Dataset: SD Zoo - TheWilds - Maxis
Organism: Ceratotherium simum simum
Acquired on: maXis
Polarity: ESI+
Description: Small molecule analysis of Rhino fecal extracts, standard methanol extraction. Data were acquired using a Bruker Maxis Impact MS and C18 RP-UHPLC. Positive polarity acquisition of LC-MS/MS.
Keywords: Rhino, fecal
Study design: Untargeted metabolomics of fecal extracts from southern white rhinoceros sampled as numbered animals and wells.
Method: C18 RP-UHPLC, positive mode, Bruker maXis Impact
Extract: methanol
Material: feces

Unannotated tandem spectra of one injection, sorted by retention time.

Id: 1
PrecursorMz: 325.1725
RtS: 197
x: [81.070, 107.085, 123.046, 124.075, 131.002, 136.076, 137.060, 139.038, 140.074, 149.016, 152.056, 156.079, 159.122, 164.072, 165.026, 166.048, 166.081, 178.124, 182.084, 183.092, 220.132, 222.111, 227.119, 229.099, 243.063, 243.095, 247.076, 265.110, 274.107, 292.187, 306.167, 310.239, 323.142, 323.206]
RelativeIntensity: [491, 599, 696, 480, 464, 2957, 550, 496, 496, 464, 507, 642, 480, 10000, 448, 523, 663, 421, 1171, 723, 593, 884, 432, 917, 486, 486, 469, 842, 631, 415, 448, 437, 432, 701]

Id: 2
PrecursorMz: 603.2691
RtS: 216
x: [227.060, 228.063, 245.071, 246.072, 263.081, 264.084, 281.093, 415.164, 416.167, 417.170, 419.162, 433.174, 434.179]
RelativeIntensity: [2078, 177, 3887, 392, 6084, 651, 438, 10000, 2292, 462, 148, 481, 129]

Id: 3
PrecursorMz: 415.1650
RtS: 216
x: [72.082, 147.049, 165.023, 171.034, 189.043, 191.044, 192.099, 198.044, 205.122, 206.090, 207.053, 207.095, 209.050, 210.052, 225.080, 227.061, 228.063, 228.103, 245.071, 246.075, 263.080, 264.085, 267.070, 281.091, 286.087, 287.157, 288.175, 333.165, 343.083, 345.279, 401.164, 412.250, 413.151, 413.216, 413.262, 415.164]
RelativeIntensity: [133, 193, 156, 523, 469, 146, 133, 135, 153, 171, 202, 253, 1385, 302, 161, 4956, 556, 195, 10000, 1010, 7856, 894, 131, 313, 164, 153, 210, 138, 133, 166, 161, 185, 157, 253, 267, 530]

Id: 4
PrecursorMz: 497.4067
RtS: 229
x: [86.096, 114.092, 115.093, 123.046, 125.098, 131.119, 133.066, 136.111, 152.056, 167.074, 174.096, 188.072, 199.181, 200.186, 216.206, 223.133, 227.147, 253.105, 267.102, 292.153, 325.081, 343.086, 369.071, 384.332, 387.072, 394.061, 438.376, 439.354, 477.107, 477.277, 495.269, 497.407]
RelativeIntensity: [457, 899, 238, 357, 279, 252, 346, 296, 609, 246, 230, 310, 1322, 332, 686, 277, 213, 246, 260, 216, 243, 213, 310, 432, 374, 213, 783, 634, 219, 243, 451, 10000]

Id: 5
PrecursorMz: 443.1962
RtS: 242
x: [86.097, 126.094, 136.063, 140.070, 142.086, 160.098, 175.147, 184.133, 185.051, 203.063, 223.064, 225.101, 237.114, 241.076, 255.115, 259.087, 260.090, 277.098, 278.100, 295.109, 297.125, 302.198, 303.202, 314.232, 315.135, 316.140, 317.154, 373.306, 385.185, 408.275, 426.291, 427.282, 427.355, 428.358, 441.270, 443.195]
RelativeIntensity: [715, 665, 760, 1245, 929, 2028, 698, 620, 766, 963, 1385, 614, 941, 5601, 817, 8945, 1086, 10000, 1504, 811, 777, 4224, 1205, 760, 7568, 1666, 934, 704, 704, 726, 1245, 974, 1655, 693, 912, 1121]

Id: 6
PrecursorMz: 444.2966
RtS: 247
x: [93.071, 100.076, 101.059, 109.101, 119.088, 123.046, 125.063, 125.096, 130.090, 133.104, 136.063, 140.071, 142.088, 143.092, 158.081, 160.097, 161.102, 171.107, 175.112, 188.129, 199.113, 212.167, 230.177, 240.158, 251.119, 258.171, 259.086, 259.176, 284.188, 291.196, 292.199, 302.205, 403.081, 426.282, 427.286, 428.290]
RelativeIntensity: [425, 604, 672, 547, 540, 400, 397, 447, 679, 397, 3582, 593, 4297, 668, 422, 10000, 643, 372, 390, 526, 468, 493, 1237, 365, 526, 5459, 418, 782, 804, 558, 422, 522, 543, 2610, 418, 418]

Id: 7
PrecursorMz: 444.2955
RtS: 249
x: [101.059, 109.105, 123.046, 130.086, 136.062, 138.061, 142.087, 154.086, 157.096, 160.097, 161.099, 181.085, 183.065, 194.082, 211.132, 212.164, 223.094, 230.174, 231.183, 258.170, 260.188, 266.174, 287.146, 291.195, 302.198, 323.158, 332.208, 345.062, 345.130, 354.228, 372.244, 373.245, 426.281, 441.285, 442.310, 444.298]
RelativeIntensity: [914, 213, 208, 232, 2343, 324, 3384, 254, 198, 10000, 771, 387, 213, 215, 210, 314, 389, 399, 256, 899, 962, 462, 266, 338, 551, 251, 321, 201, 213, 256, 679, 384, 348, 375, 276, 1302]

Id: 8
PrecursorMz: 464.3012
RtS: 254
x: [81.069, 107.049, 109.103, 133.101, 136.062, 137.051, 145.103, 152.058, 153.060, 157.080, 157.102, 161.062, 172.075, 179.071, 193.120, 200.068, 209.125, 291.197, 293.212, 295.154, 299.100, 317.060, 317.185, 383.185, 396.056, 449.085, 461.269, 462.272, 464.299]
RelativeIntensity: [409, 754, 428, 501, 3721, 1007, 462, 2830, 627, 438, 452, 409, 428, 486, 384, 394, 379, 379, 452, 486, 389, 389, 399, 370, 418, 433, 515, 1770, 10000]

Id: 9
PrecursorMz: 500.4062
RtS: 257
x: [86.096, 109.102, 114.092, 120.085, 142.122, 149.097, 166.125, 171.115, 173.097, 181.084, 199.147, 199.182, 201.170, 209.117, 213.124, 221.127, 227.135, 227.212, 251.126, 278.105, 286.248, 295.150, 336.127, 345.145, 375.154, 395.333, 413.332, 414.330, 428.310, 480.372, 482.330, 482.393, 483.398, 497.240, 498.389, 500.406]
RelativeIntensity: [806, 456, 460, 401, 1443, 405, 401, 367, 384, 359, 510, 493, 434, 346, 367, 371, 384, 472, 658, 371, 552, 451, 346, 359, 1658, 574, 561, 359, 447, 371, 363, 1464, 489, 523, 2568, 10000]

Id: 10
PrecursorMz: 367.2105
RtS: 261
x: [81.072, 110.061, 135.046, 139.076, 139.112, 157.100, 177.091, 181.085, 209.078, 237.110, 254.063, 307.152, 308.221, 311.187, 325.078, 343.082, 364.242, 365.154, 365.194, 367.208]
RelativeIntensity: [523, 726, 854, 510, 510, 695, 574, 535, 1083, 809, 580, 1141, 523, 484, 491, 1064, 510, 497, 2499, 10000]

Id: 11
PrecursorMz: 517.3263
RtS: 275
x: [123.041, 137.056, 142.122, 144.083, 145.105, 147.116, 159.080, 167.071, 173.097, 181.085, 182.091, 188.073, 189.043, 197.079, 210.120, 237.114, 239.095, 251.121, 253.145, 254.109, 293.144, 298.179, 307.122, 310.181, 316.190, 382.243, 400.253, 419.264, 464.277, 496.417, 498.300, 502.314, 514.420, 515.255, 515.329, 515.426]
RelativeIntensity: [5342, 2795, 2764, 10000, 3044, 5776, 2795, 2827, 4163, 5498, 3262, 2795, 2795, 4844, 3105, 3604, 2981, 3105, 3074, 3137, 3074, 5869, 2888, 5776, 6431, 3262, 6895, 3479, 3789, 4534, 2888, 2949, 7515, 4968, 3914, 6646]

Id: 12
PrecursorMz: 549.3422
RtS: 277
x: [84.082, 110.067, 125.092, 126.092, 131.086, 137.057, 167.109, 188.038, 207.102, 235.135, 248.105, 251.085, 267.120, 279.161, 293.131, 295.151, 299.176, 300.183, 301.189, 311.100, 355.115, 367.171, 400.246, 424.258, 425.271, 426.274, 427.286, 501.331, 502.335, 531.316, 547.230, 547.338, 549.341]
RelativeIntensity: [1407, 549, 556, 1071, 618, 1181, 659, 529, 735, 701, 604, 604, 721, 543, 577, 549, 4155, 10000, 3489, 728, 611, 652, 961, 1195, 2693, 1161, 646, 639, 549, 543, 611, 2472, 4690]

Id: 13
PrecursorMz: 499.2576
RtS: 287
x: [107.086, 121.101, 123.043, 137.059, 151.071, 161.133, 173.131, 179.068, 181.088, 195.073, 195.099, 209.077, 211.096, 223.095, 231.091, 237.109, 239.095, 251.098, 267.091, 267.124, 269.107, 270.109, 287.117, 288.120, 293.175, 295.159, 305.128, 306.132, 309.159, 323.139, 324.139, 386.213, 386.260, 497.242, 497.330, 499.257]
RelativeIntensity: [258, 173, 329, 420, 199, 180, 302, 178, 323, 214, 193, 225, 232, 217, 340, 528, 182, 591, 172, 386, 4026, 361, 5586, 1292, 214, 193, 10000, 1851, 193, 912, 316, 334, 245, 190, 216, 935]

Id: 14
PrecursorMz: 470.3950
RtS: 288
x: [81.072, 95.089, 105.072, 114.092, 121.104, 123.042, 123.081, 135.116, 137.095, 145.099, 147.118, 159.121, 161.139, 163.072, 163.115, 169.106, 173.133, 175.148, 181.082, 185.131, 185.166, 200.162, 203.177, 209.080, 223.103, 223.130, 237.107, 239.185, 267.115, 283.162, 287.111, 305.128, 311.148, 340.284, 411.356, 470.396]
RelativeIntensity: [466, 764, 618, 1555, 471, 444, 428, 683, 661, 450, 840, 959, 748, 444, 813, 645, 482, 542, 580, 488, 1517, 471, 428, 835, 797, 455, 488, 471, 710, 477, 536, 612, 558, 1003, 770, 10000]

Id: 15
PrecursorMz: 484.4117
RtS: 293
x: [105.070, 107.084, 114.091, 123.045, 137.098, 153.056, 158.156, 161.133, 163.111, 171.119, 177.126, 181.081, 186.117, 190.112, 193.123, 195.101, 199.184, 203.144, 209.078, 223.091, 237.109, 251.125, 258.151, 267.121, 277.149, 283.151, 325.130, 334.209, 335.189, 378.327, 420.357, 423.337, 425.372, 466.404, 482.272, 484.412]
RelativeIntensity: [598, 679, 890, 1508, 801, 625, 550, 870, 761, 944, 564, 577, 1141, 727, 618, 611, 1923, 537, 775, 632, 958, 618, 537, 1046, 530, 591, 768, 577, 550, 645, 944, 625, 924, 605, 842, 10000]

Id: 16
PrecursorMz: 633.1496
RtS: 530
x: [123.042, 164.084, 179.073, 181.084, 193.087, 195.105, 197.081, 209.080, 211.096, 216.924, 237.114, 239.124, 251.090, 251.125, 253.140, 271.117, 295.113, 295.151, 299.061, 309.162, 311.147, 327.145, 329.159, 349.161, 351.174, 356.068, 357.069, 369.192, 394.198, 631.335, 633.150]
RelativeIntensity: [864, 278, 296, 681, 246, 668, 612, 494, 328, 260, 491, 231, 257, 228, 269, 408, 296, 331, 266, 343, 349, 269, 497, 231, 331, 266, 402, 269, 257, 396, 10000]

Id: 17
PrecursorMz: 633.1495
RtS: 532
x: [80.952, 123.043, 137.058, 153.051, 163.069, 179.105, 181.083, 193.084, 195.102, 197.079, 209.077, 211.098, 223.091, 237.110, 255.122, 271.117, 277.142, 293.167, 295.148, 307.153, 311.150, 313.166, 327.176, 329.153, 357.064, 369.150, 385.183, 631.326, 633.148]
RelativeIntensity: [438, 636, 698, 467, 396, 372, 518, 462, 731, 1211, 603, 363, 467, 989, 717, 679, 367, 358, 471, 363, 627, 410, 358, 928, 410, 410, 382, 712, 10000]

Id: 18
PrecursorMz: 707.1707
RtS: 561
x: [123.043, 124.086, 137.058, 181.083, 193.083, 195.102, 197.081, 200.953, 209.079, 216.925, 221.122, 226.955, 233.116, 235.132, 237.080, 237.114, 242.848, 251.126, 255.123, 265.103, 293.175, 311.143, 329.162, 341.160, 355.074, 357.070, 367.173, 367.205, 369.194, 371.169, 381.187, 385.188, 435.213, 517.268, 705.386, 707.170]
RelativeIntensity: [679, 171, 353, 298, 199, 248, 330, 197, 409, 370, 450, 225, 233, 338, 182, 201, 193, 229, 293, 287, 210, 199, 424, 334, 259, 287, 368, 302, 182, 197, 206, 447, 191, 212, 325, 10000]

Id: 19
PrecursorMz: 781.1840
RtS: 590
x: [123.042, 137.058, 163.073, 179.105, 181.081, 184.889, 193.085, 195.098, 197.081, 216.924, 223.094, 226.950, 237.112, 251.129, 255.123, 261.148, 263.159, 267.119, 269.140, 271.118, 295.152, 311.144, 329.153, 365.159, 369.185, 381.189, 385.186, 387.197, 393.188, 399.196, 419.199, 421.230, 425.210, 426.212, 779.388, 781.186]
RelativeIntensity: [1866, 782, 1047, 729, 497, 569, 625, 796, 654, 767, 493, 521, 1786, 858, 758, 583, 464, 573, 502, 1042, 1156, 739, 677, 526, 886, 507, 900, 559, 488, 507, 625, 592, 526, 782, 1038, 10000]

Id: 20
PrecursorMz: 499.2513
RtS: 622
x: [123.042, 137.059, 158.964, 163.072, 177.090, 179.067, 179.105, 181.085, 183.065, 193.084, 195.100, 197.079, 209.079, 211.094, 221.115, 223.094, 226.950, 235.131, 237.110, 239.096, 239.121, 251.088, 251.128, 252.131, 253.110, 253.136, 255.119, 277.142, 283.117, 295.150, 309.169, 311.145, 325.160, 369.189, 497.269, 499.253]
RelativeIntensity: [6519, 2688, 2598, 1409, 2139, 3259, 1805, 8066, 1941, 3367, 5547, 4121, 3293, 1788, 1398, 3979, 1539, 3259, 10000, 1381, 1376, 1522, 2568, 1376, 1833, 1370, 2808, 1483, 1754, 4075, 3689, 1975, 1827, 2185, 2795, 2876]

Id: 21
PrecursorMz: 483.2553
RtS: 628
x: [123.043, 137.059, 163.076, 177.091, 179.069, 179.106, 181.084, 183.064, 193.084, 193.117, 195.099, 197.080, 205.085, 209.078, 221.115, 223.095, 235.131, 237.110, 237.147, 238.114, 249.110, 251.128, 253.103, 255.119, 279.120, 279.157, 293.145, 293.168, 295.152, 309.166, 335.182, 353.192, 425.246, 481.242, 481.272, 483.257]
RelativeIntensity: [5635, 3147, 1626, 2642, 4243, 1656, 5557, 1858, 5068, 1382, 4866, 1339, 1394, 4150, 1705, 3899, 3171, 10000, 1364, 1711, 1266, 2964, 1333, 2158, 1272, 1492, 2421, 1864, 6113, 1913, 1370, 2029, 1290, 3123, 2678, 3577]

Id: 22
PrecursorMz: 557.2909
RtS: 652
x: [90.977, 123.042, 137.058, 153.054, 158.966, 163.073, 177.090, 179.068, 179.106, 181.085, 193.084, 195.100, 197.078, 209.078, 211.097, 216.922, 221.114, 223.092, 226.951, 235.129, 237.111, 239.126, 251.126, 253.105, 253.145, 255.123, 267.123, 283.114, 293.137, 295.151, 307.155, 311.146, 351.176, 427.234, 555.298, 557.285]
RelativeIntensity: [1818, 10000, 4890, 1782, 3286, 1875, 1903, 2410, 1825, 7427, 3613, 5127, 4333, 3977, 3335, 2651, 1974, 1931, 2573, 2915, 9863, 1918, 2053, 2793, 2267, 3750, 1790, 1818, 1768, 4932, 1888, 5020, 2074, 2209, 2416, 2744]

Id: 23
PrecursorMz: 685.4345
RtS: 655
x: [103.015, 123.042, 158.963, 165.053, 179.106, 181.084, 183.064, 193.083, 195.102, 197.079, 211.096, 216.923, 226.954, 237.112, 249.110, 251.126, 253.104, 255.122, 293.136, 295.151, 309.133, 311.147, 313.162, 323.148, 325.163, 327.149, 329.157, 341.154, 353.192, 367.170, 369.190, 381.191, 383.170, 383.204, 385.183, 685.435]
RelativeIntensity: [143, 311, 188, 145, 157, 318, 175, 153, 156, 298, 237, 341, 208, 435, 140, 293, 237, 221, 139, 248, 201, 250, 164, 240, 180, 184, 282, 144, 142, 226, 311, 217, 181, 145, 320, 10000]

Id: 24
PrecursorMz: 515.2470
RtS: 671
x: [121.063, 123.043, 137.058, 138.066, 139.076, 158.965, 163.077, 165.053, 179.068, 179.104, 181.084, 183.063, 193.085, 195.101, 197.078, 207.100, 209.077, 221.119, 223.097, 235.134, 237.111, 238.111, 239.092, 239.127, 251.126, 253.104, 255.123, 267.121, 269.136, 271.116, 295.151, 311.152, 325.160, 353.197, 385.178, 513.266]
RelativeIntensity: [2659, 10000, 4939, 1982, 1722, 1400, 1508, 1722, 3142, 1444, 7612, 1494, 2590, 3552, 4092, 1425, 2832, 1526, 1456, 1488, 5352, 1159, 1843, 1248, 3503, 2432, 3687, 4236, 1159, 1595, 3579, 1754, 2179, 1210, 1462, 1976]

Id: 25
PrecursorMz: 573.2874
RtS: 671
x: [121.062, 123.042, 132.990, 137.058, 138.065, 177.088, 179.069, 179.103, 181.085, 183.063, 193.085, 195.100, 196.106, 197.081, 209.079, 211.096, 223.094, 235.128, 237.113, 239.123, 251.127, 253.106, 253.141, 255.121, 267.121, 281.137, 295.152, 309.166, 311.149, 323.148, 325.162, 327.142, 329.158, 443.217, 571.264, 573.281]
RelativeIntensity: [1766, 10000, 1411, 4739, 1766, 1454, 2347, 1865, 7056, 1362, 2468, 3120, 1248, 6406, 2986, 2737, 1830, 1284, 5645, 1525, 3306, 1504, 2482, 4680, 2546, 1290, 3723, 1433, 2893, 2874, 2297, 1575, 4028, 1780, 2070, 2178]

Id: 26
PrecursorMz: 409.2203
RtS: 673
x: [123.042, 137.060, 163.074, 177.089, 179.068, 179.106, 181.082, 191.073, 193.083, 195.100, 197.079, 205.047, 205.083, 209.078, 211.094, 221.116, 223.096, 235.134, 237.110, 238.119, 249.110, 251.127, 277.142, 279.158, 291.159, 293.136, 295.154, 335.184, 337.166, 349.169, 349.196, 351.178, 407.166, 407.202, 407.239, 409.219]
RelativeIntensity: [4441, 1266, 1143, 1812, 6094, 1693, 1559, 916, 2064, 3521, 963, 1039, 1050, 1848, 895, 942, 3159, 1343, 10000, 906, 865, 1909, 1375, 1389, 1672, 1359, 2588, 911, 901, 2208, 2130, 4519, 854, 2367, 1626, 7515]

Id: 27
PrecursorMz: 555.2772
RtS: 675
x: [123.042, 137.058, 158.966, 177.089, 179.069, 179.102, 181.084, 183.061, 193.085, 195.101, 197.079, 209.081, 211.097, 223.095, 226.952, 235.130, 237.111, 239.089, 239.125, 251.125, 253.104, 255.122, 267.120, 269.137, 277.143, 293.140, 295.120, 295.153, 309.131, 309.169, 311.146, 323.147, 353.195, 367.209, 553.300, 555.273]
RelativeIntensity: [5801, 4675, 3499, 1636, 3218, 1758, 4863, 1631, 1631, 4641, 3516, 3035, 1520, 3667, 2019, 1742, 10000, 1470, 1775, 2856, 1719, 2307, 1525, 1747, 1980, 2257, 1775, 5215, 1575, 1986, 3489, 1891, 1603, 1742, 2479, 3062]

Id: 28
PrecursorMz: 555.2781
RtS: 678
x: [90.978, 123.043, 137.058, 158.966, 163.077, 177.092, 179.070, 181.085, 193.085, 195.099, 197.079, 209.082, 211.095, 223.096, 226.950, 235.132, 237.111, 238.116, 239.127, 251.127, 253.108, 253.141, 255.121, 269.136, 277.143, 293.136, 295.115, 295.153, 307.153, 309.131, 309.170, 311.149, 323.149, 351.177, 553.261, 553.303]
RelativeIntensity: [2323, 10000, 5044, 3123, 2671, 2969, 2705, 7461, 3645, 6348, 4985, 3477, 2281, 3420, 2135, 3818, 9307, 1913, 1704, 4658, 2065, 1954, 3518, 2427, 1857, 2260, 1614, 5513, 2448, 1780, 3115, 2732, 2712, 2003, 2607, 3040]

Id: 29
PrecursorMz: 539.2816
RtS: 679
x: [123.043, 137.058, 163.075, 177.090, 179.071, 179.105, 181.085, 193.085, 195.101, 205.086, 209.079, 211.095, 221.117, 223.093, 235.133, 237.110, 251.126, 253.103, 253.140, 255.123, 267.121, 277.140, 279.119, 281.294, 282.281, 283.284, 293.135, 293.174, 295.152, 299.305, 309.171, 311.147, 351.175, 353.193, 421.223, 537.261]
RelativeIntensity: [2747, 1334, 858, 800, 805, 820, 2386, 1510, 2148, 729, 1477, 800, 955, 1346, 700, 4070, 967, 676, 646, 631, 829, 720, 739, 1296, 10000, 2815, 1034, 660, 2015, 1896, 583, 598, 1124, 1119, 612, 1055]

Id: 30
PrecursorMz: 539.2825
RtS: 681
x: [121.063, 123.042, 137.058, 163.075, 177.086, 179.068, 179.107, 181.085, 183.063, 193.083, 195.100, 197.080, 209.080, 221.116, 223.096, 235.132, 237.113, 239.127, 251.125, 253.142, 255.121, 267.121, 281.137, 281.295, 282.279, 283.281, 293.137, 293.173, 295.151, 299.307, 309.166, 349.159, 351.180, 353.195, 537.262, 537.302]
RelativeIntensity: [999, 3987, 1231, 1156, 1197, 1616, 1208, 3308, 1040, 1500, 2903, 1444, 1257, 1193, 1455, 2357, 3965, 1130, 1556, 1287, 1216, 1130, 995, 2166, 10000, 2413, 2260, 1055, 3550, 2196, 1455, 1063, 1497, 1504, 1859, 1044]

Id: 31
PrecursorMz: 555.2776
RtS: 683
x: [90.978, 123.042, 137.058, 138.068, 158.965, 163.074, 165.054, 177.087, 179.069, 179.105, 181.086, 183.064, 193.083, 195.100, 197.078, 209.079, 223.094, 225.074, 226.956, 235.130, 237.111, 239.091, 249.110, 251.127, 267.124, 279.120, 293.138, 295.150, 297.132, 309.165, 311.148, 351.182, 383.204, 425.216, 553.288, 555.276]
RelativeIntensity: [1862, 10000, 5952, 1764, 3174, 2347, 3215, 1715, 2361, 2423, 6299, 2479, 4431, 7505, 3167, 4202, 2216, 2007, 1931, 4688, 9443, 1785, 1841, 3674, 1903, 3188, 1757, 6479, 1958, 2820, 3140, 2063, 1896, 1826, 4055, 2729]

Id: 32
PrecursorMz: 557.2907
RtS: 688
x: [123.042, 137.060, 138.064, 158.965, 179.069, 179.104, 181.083, 183.064, 193.083, 195.099, 197.079, 197.115, 209.078, 211.093, 223.096, 226.952, 235.131, 237.112, 239.125, 251.126, 253.104, 253.141, 255.121, 293.136, 295.152, 307.151, 309.129, 309.169, 311.145, 325.165, 353.197, 367.184, 367.207, 369.189, 555.278, 557.287]
RelativeIntensity: [8496, 3176, 1628, 3264, 4978, 3125, 6611, 2289, 3191, 4846, 3889, 2028, 3721, 1831, 3372, 3452, 2856, 10000, 2101, 3823, 1730, 3284, 2717, 2311, 6758, 2281, 1831, 1752, 5640, 1752, 2369, 1788, 2281, 1802, 3228, 2377]

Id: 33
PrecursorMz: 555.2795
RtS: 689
x: [90.977, 123.043, 137.059, 158.965, 163.075, 179.070, 181.083, 193.086, 195.101, 197.080, 209.078, 211.095, 221.116, 223.095, 226.952, 235.132, 237.111, 238.112, 251.126, 253.106, 265.106, 267.121, 281.137, 293.139, 295.152, 309.167, 311.145, 351.178, 353.193, 367.212, 369.195, 423.198, 425.215, 427.227, 553.291, 555.286]
RelativeIntensity: [1819, 7192, 4067, 2578, 2651, 2954, 10000, 2429, 5049, 4666, 3972, 1792, 1779, 3335, 4543, 3289, 7324, 1993, 3542, 2659, 2040, 3035, 1946, 1711, 6724, 2778, 3442, 2208, 1886, 2061, 1980, 2134, 1725, 1819, 2986, 2590]

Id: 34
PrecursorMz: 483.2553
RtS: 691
x: [121.062, 123.043, 137.059, 139.075, 163.072, 177.089, 179.069, 181.084, 193.084, 195.100, 197.080, 209.078, 209.114, 219.099, 221.115, 223.094, 235.132, 237.111, 238.117, 239.127, 251.125, 255.120, 267.119, 277.138, 279.121, 279.158, 293.136, 293.168, 295.152, 309.130, 309.166, 311.148, 351.177, 353.197, 481.262, 483.257]
RelativeIntensity: [2114, 8359, 3499, 2122, 1910, 2805, 4473, 10000, 1608, 5288, 3386, 3650, 2102, 1660, 1937, 3696, 3960, 8228, 1904, 1765, 4670, 2786, 2180, 1680, 1732, 1707, 3828, 1891, 9829, 2194, 2563, 2062, 2727, 2700, 3215, 3906]

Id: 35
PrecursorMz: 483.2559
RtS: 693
x: [123.043, 137.057, 139.073, 163.073, 165.054, 177.090, 179.069, 179.103, 181.084, 193.084, 195.101, 197.076, 209.078, 221.117, 223.092, 235.133, 237.110, 239.089, 251.125, 253.142, 255.119, 265.105, 267.120, 277.144, 279.121, 279.157, 291.154, 295.152, 309.133, 309.168, 325.163, 351.178, 353.188, 481.240, 481.271, 483.256]
RelativeIntensity: [9355, 3093, 1837, 2983, 1824, 2241, 4470, 1941, 7661, 4260, 5942, 2339, 3608, 2085, 2893, 3694, 10000, 1851, 2957, 3074, 2651, 1759, 2163, 2502, 1921, 1909, 1941, 9380, 1929, 1746, 1570, 2983, 2319, 2495, 3159, 3369]

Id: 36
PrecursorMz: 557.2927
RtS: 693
x: [90.978, 121.062, 123.043, 124.047, 137.058, 151.073, 158.964, 179.068, 179.103, 181.083, 193.084, 195.100, 197.079, 209.081, 211.095, 216.922, 221.114, 223.095, 226.951, 235.131, 237.108, 238.115, 251.125, 253.105, 253.142, 255.120, 267.118, 269.134, 295.152, 309.167, 311.144, 365.191, 367.171, 425.216, 555.274, 557.289]
RelativeIntensity: [2566, 1743, 9692, 1853, 3110, 2235, 3242, 2220, 2581, 10000, 2771, 6304, 5098, 3374, 2177, 1765, 2007, 5991, 4558, 1824, 7163, 1948, 4631, 3308, 2661, 3933, 3757, 2206, 5234, 2133, 4258, 1948, 2029, 2111, 3374, 3999]

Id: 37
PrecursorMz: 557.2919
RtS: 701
x: [123.043, 137.058, 138.064, 158.965, 177.087, 179.069, 179.103, 181.084, 183.063, 193.086, 195.101, 197.079, 209.081, 223.094, 226.953, 235.129, 237.110, 251.091, 251.126, 253.106, 255.118, 267.124, 281.138, 295.152, 297.132, 307.154, 309.166, 311.148, 313.163, 325.162, 329.158, 351.177, 367.205, 425.209, 555.277, 557.292]
RelativeIntensity: [9478, 2883, 2181, 4165, 2822, 4028, 1746, 9360, 2263, 3416, 6348, 3462, 2385, 2290, 2454, 2058, 10000, 1718, 4146, 2086, 3313, 2073, 2734, 6626, 1793, 1820, 2537, 5347, 1929, 2318, 2065, 2155, 1793, 1664, 3123, 4062]

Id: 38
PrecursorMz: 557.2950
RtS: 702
x: [90.977, 123.043, 137.059, 158.966, 177.091, 179.069, 181.084, 193.085, 195.099, 197.079, 209.079, 216.923, 221.117, 223.093, 226.953, 235.133, 237.111, 238.113, 239.124, 251.126, 253.104, 253.143, 255.122, 267.119, 269.138, 271.117, 283.117, 295.153, 297.130, 309.169, 311.145, 313.164, 353.196, 367.207, 555.281, 557.295]
RelativeIntensity: [2146, 10000, 3091, 2983, 2445, 2439, 9375, 2852, 5117, 3562, 2910, 2617, 2113, 2764, 2705, 2937, 8179, 1814, 1794, 3137, 2798, 1787, 5034, 2219, 2399, 2106, 2034, 5132, 1787, 2971, 3442, 2153, 2200, 2146, 3760, 4519]

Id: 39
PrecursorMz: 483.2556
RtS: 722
x: [121.062, 123.042, 125.023, 137.058, 163.074, 177.090, 179.068, 179.104, 181.084, 183.066, 193.084, 195.101, 197.080, 209.079, 209.117, 211.095, 221.116, 223.094, 235.130, 237.110, 238.115, 251.089, 251.128, 253.140, 255.122, 267.120, 277.141, 293.133, 295.151, 296.158, 307.155, 309.165, 351.181, 353.191, 481.270, 483.261]
RelativeIntensity: [2439, 6323, 1379, 4153, 1342, 2012, 3245, 1482, 4722, 1774, 2910, 4219, 2045, 3088, 1736, 1606, 1477, 2434, 3862, 10000, 1638, 1687, 2795, 1704, 1725, 1758, 1411, 1996, 4905, 1785, 1368, 1887, 2477, 2639, 2407, 3105]

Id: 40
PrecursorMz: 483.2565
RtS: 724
x: [121.064, 123.042, 137.060, 163.073, 179.068, 179.104, 181.086, 183.061, 193.086, 195.100, 197.077, 209.080, 209.113, 221.115, 223.093, 223.127, 235.130, 237.110, 239.088, 249.109, 251.091, 251.126, 252.128, 253.144, 255.122, 265.105, 277.140, 279.125, 293.136, 293.173, 295.151, 351.183, 353.191, 393.225, 481.256, 483.256]
RelativeIntensity: [1237, 5210, 2216, 1454, 3206, 1852, 4150, 1190, 2257, 4976, 1981, 3870, 1196, 1460, 3130, 1184, 4548, 10000, 1406, 1477, 1149, 3018, 1600, 1289, 1799, 1324, 1893, 1284, 1636, 1588, 7305, 2017, 1793, 1313, 3247, 3101]
